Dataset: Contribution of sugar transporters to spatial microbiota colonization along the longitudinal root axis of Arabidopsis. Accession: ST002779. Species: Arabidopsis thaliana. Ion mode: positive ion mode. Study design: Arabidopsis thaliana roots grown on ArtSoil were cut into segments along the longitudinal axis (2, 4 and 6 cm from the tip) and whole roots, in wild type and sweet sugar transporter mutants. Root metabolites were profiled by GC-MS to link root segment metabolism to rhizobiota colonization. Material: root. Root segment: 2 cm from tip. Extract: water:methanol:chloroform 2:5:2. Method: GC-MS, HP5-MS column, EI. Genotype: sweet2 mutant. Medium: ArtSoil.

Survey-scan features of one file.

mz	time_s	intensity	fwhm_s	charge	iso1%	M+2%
263.0	370	7.5e3	1	1	29	-
265.0	370	6.6e3	1	1	25	16
177.0	370	6.5e3	1	-	-	-
140.1	370	5.4e3	1	-	-	-
205.0	370	4.3e3	1	-	-	-
119.0	370	3.7e3	2	-	-	-
211.0	370	3.2e3	1	1	17	-
203.0	370	3.1e3	1	-	-	-
96.0	370	2.7e3	2	-	-	-
162.9	370	2.5e3	1	-	-	-
87.0	370	2.4e3	2	-	-	-
123.9	370	2.2e3	1	-	-	-
164.9	370	1.8e3	1	-	-	-
178.9	370	1.7e3	2	-	-	-
136.0	371	3.5e3	2	-	-	-
108.0	371	3.2e3	2	-	-	-
187.1	371	3.2e3	1	-	-	-
145.0	371	2.7e3	2	-	-	-
256.1	371	1.9e3	1	1	20	-
104.0	371	2.4e3	2	-	-	-
88.9	373	2.3e3	1	-	-	-
192.1	373	1.4e4	1	-	-	-
193.0	373	4.8e3	1	1	20	-
100.0	373	4.1e3	2	-	-	-
115.0	373	4.1e3	2	-	-	-
66.9	373	3.3e3	1	-	-	-
88.0	374	1.3e4	1	-	-	-
101.0	374	6.2e3	1	-	-	-
102.0	374	5.3e3	1	-	-	-
129.0	374	4.1e3	2	-	-	-
87.0	374	3.3e3	2	-	-	-
203.0	374	2.9e3	1	-	-	-
61.0	374	2.9e3	3	-	-	-
175.0	374	2.2e3	1	-	-	-
285.0	377	2.3e3	1	1	17	-
174.1	377	8.0e3	1	-	-	-
186.0	377	2.3e3	2	1	13	-
221.0	378	4.9e3	1	1	23	14
197.0	378	2.4e3	1	-	-	-
251.0	378	2.9e3	1	1	16	-
129.0	379	3.2e3	2	-	-	-
83.0	379	1.8e3	2	-	-	-
117.0	379	1.2e4	2	-	-	-
132.0	379	5.6e3	2	-	-	-
145.0	379	2.1e3	2	-	-	-
104.0	380	2.1e3	2	-	-	-
105.0	381	2.9e3	3	-	-	-
66.8	382	2.6e3	2	-	-	-
103.0	382	5.4e3	2	-	-	-
178.0	382	4.8e3	1	-	-	-
117.0	382	3.4e3	2	-	-	-
81.1	382	3.0e3	1	-	-	-
66.0	383	1.4e4	2	-	-	-
133.0	383	1.2e4	1	-	-	-
161.1	383	8.1e3	1	1	21	13
81.0	383	3.4e3	2	-	-	-
179.0	383	2.2e3	1	1	22	-
71.0	383	2.1e3	2	-	-	-
89.0	383	1.8e3	1	-	-	-
207.0	383	8.9e3	2	1	21	21
237.0	383	1.9e3	1	-	-	-
281.1	383	2.6e3	2	-	-	-
192.9	383	2.3e3	2	1	19	19
173.1	387	3.7e3	1	1	20	-
129.0	387	2.9e3	2	-	-	-
145.0	388	6.5e3	2	-	-	-
160.1	388	6.2e3	2	1	15	8
117.0	388	5.5e3	2	-	-	-
98.1	388	4.2e3	1	-	-	-
144.0	388	3.5e3	2	-	-	-
83.1	388	3.4e3	2	-	-	-
146.1	388	3.1e3	10	-	-	-
201.1	388	1.1e4	1	1	19	5
143.0	388	3.4e3	2	-	-	-
154.0	390	6.6e3	1	1	16	16
170.0	391	4.9e3	1	1	11	7
217.1	392	6.7e3	1	1	21	10
102.0	392	2.6e3	2	-	-	-
117.0	394	3.6e3	2	-	-	-
173.0	394	2.8e3	1	-	-	-
154.0	395	1.4e4	1	1	20	9
311.0	395	2.6e3	1	1	30	-
133.1	397	1.9e3	2	-	-	-
146.1	397	3.0e3	5	-	-	-
67.0	397	2.4e3	3	-	-	-
144.0	397	2.2e3	1	-	-	-
119.0	397	1.8e3	2	-	-	-
117.0	398	1.1e4	2	-	-	-
159.1	398	1.0e4	1	-	-	-
129.0	398	7.8e3	1	-	-	-
115.1	398	7.3e3	1	-	-	-
160.1	398	4.7e3	1	-	-	-
111.0	398	4.3e3	2	-	-	-
70.0	398	3.8e3	2	-	-	-
173.0	398	3.6e3	1	1	22	10
61.0	398	2.9e3	2	-	-	-
145.0	398	1.0e4	1	-	-	-
113.1	398	7.1e3	1	1	15	-
143.0	398	6.5e3	2	-	-	-
109.1	398	5.2e3	1	-	-	-
89.0	398	2.0e3	2	-	-	-
95.0	398	1.9e3	2	-	-	-
71.1	398	3.1e3	2	-	-	-
85.0	398	2.0e3	2	-	-	-
152.0	400	4.2e3	2	-	-	-
151.0	401	1.0e4	1	-	-	-
274.0	401	2.9e3	1	1	29	13
89.0	401	1.6e3	2	-	-	-
104.0	401	2.1e3	2	-	-	-
81.0	401	1.8e3	4	-	-	-
187.1	401	1.5e4	1	1	22	7
103.0	401	1.3e4	2	-	-	-
105.0	401	2.5e3	3	-	-	-
98.0	402	1.8e3	2	-	-	-
82.0	402	1.7e3	2	-	-	-
190.1	402	1.0e4	1	-	-	-
100.0	402	6.4e3	2	-	-	-
218.1	402	5.9e3	1	-	-	-
93.9	402	3.0e3	2	-	-	-
114.0	402	2.3e3	2	-	-	-
128.0	402	2.3e3	2	-	-	-
119.0	402	1.7e3	3	-	-	-
94.9	402	1.6e3	2	-	-	-
219.1	402	1.6e3	2	-	-	-
133.0	402	4.5e3	3	-	-	-
191.0	402	3.3e3	2	-	-	-
71.0	402	2.4e3	2	-	-	-
101.1	402	2.2e3	2	-	-	-
204.0	402	5.3e3	1	1	20	11
155.0	408	1.9e3	2	-	-	-
183.0	410	1.9e3	2	-	-	-
214.0	411	2.1e3	2	1	22	11
88.0	412	1.1e4	2	1	14	-
193.0	412	3.4e3	2	-	-	-
211.0	412	1.8e3	1	-	-	-
137.0	412	1.7e3	2	-	-	-
110.0	412	1.4e4	2	-	-	-
205.0	412	1.3e4	1	-	-	-
133.1	412	8.1e3	2	-	-	-
151.0	412	6.9e3	1	1	16	-
209.0	412	5.5e3	1	1	19	-
191.0	412	4.5e3	2	-	-	-
105.9	412	3.6e3	3	-	-	-
206.0	412	3.5e3	1	-	-	-
189.0	412	3.4e3	1	1	22	-
208.0	412	1.7e3	2	-	-	-
166.0	412	1.6e3	1	-	-	-
103.0	412	1.2e4	2	-	-	-
204.1	412	7.5e3	1	-	-	-
176.0	412	4.4e3	2	-	-	-
104.0	412	3.6e3	2	-	-	-
119.0	412	2.1e3	3	-	-	-
71.1	413	3.5e3	2	-	-	-
81.1	413	1.0e4	2	-	-	-
141.1	413	7.3e3	2	-	-	-
111.1	413	5.5e3	2	-	-	-
68.0	413	4.6e3	2	-	-	-
70.0	413	3.9e3	2	-	-	-
101.0	413	3.8e3	2	-	-	-
121.0	413	3.4e3	2	-	-	-
86.0	413	2.6e3	2	-	-	-
100.0	413	2.5e3	2	-	-	-
65.0	413	2.3e3	2	-	-	-
126.0	413	1.4e4	2	-	-	-
96.1	413	1.3e4	1	-	-	-
124.1	413	1.2e4	1	1	16	-
122.1	413	1.1e4	1	-	-	-
95.1	413	9.5e3	1	-	-	-
138.1	413	9.0e3	1	-	-	-
67.1	413	8.6e3	2	-	-	-
123.1	413	7.9e3	1	-	-	-
94.1	413	7.2e3	1	-	-	-
80.0	413	6.2e3	2	-	-	-
93.0	413	5.0e3	2	-	-	-
108.1	413	4.9e3	2	-	-	-
112.0	413	4.6e3	2	-	-	-
114.0	413	2.8e3	2	-	-	-
109.0	413	2.4e3	2	-	-	-
113.0	413	2.1e3	2	-	-	-
168.1	413	1.8e3	2	-	-	-
325.1	415	1.1e4	2	1	37	22
207.0	415	7.5e3	2	-	-	-
265.0	415	4.0e3	2	1	28	-
248.9	415	3.0e3	1	1	22	-
191.0	415	2.7e3	2	-	-	-
193.0	415	2.3e3	2	-	-	-
228.1	416	9.4e3	1	1	13	6
129.0	416	3.5e3	1	-	-	-
82.1	417	1.5e4	1	-	-	-
96.1	417	1.3e4	2	-	-	-
94.0	417	7.1e3	1	-	-	-
112.1	417	5.4e3	1	-	-	-
105.0	417	3.3e3	2	-	-	-
126.1	417	1.5e4	2	-	-	-
124.1	417	1.1e4	1	1	14	-
81.1	417	1.0e4	1	-	-	-
67.0	417	9.6e3	1	-	-	-
138.1	417	9.4e3	1	-	-	-
122.1	417	8.6e3	2	-	-	-
95.0	417	8.5e3	1	-	-	-
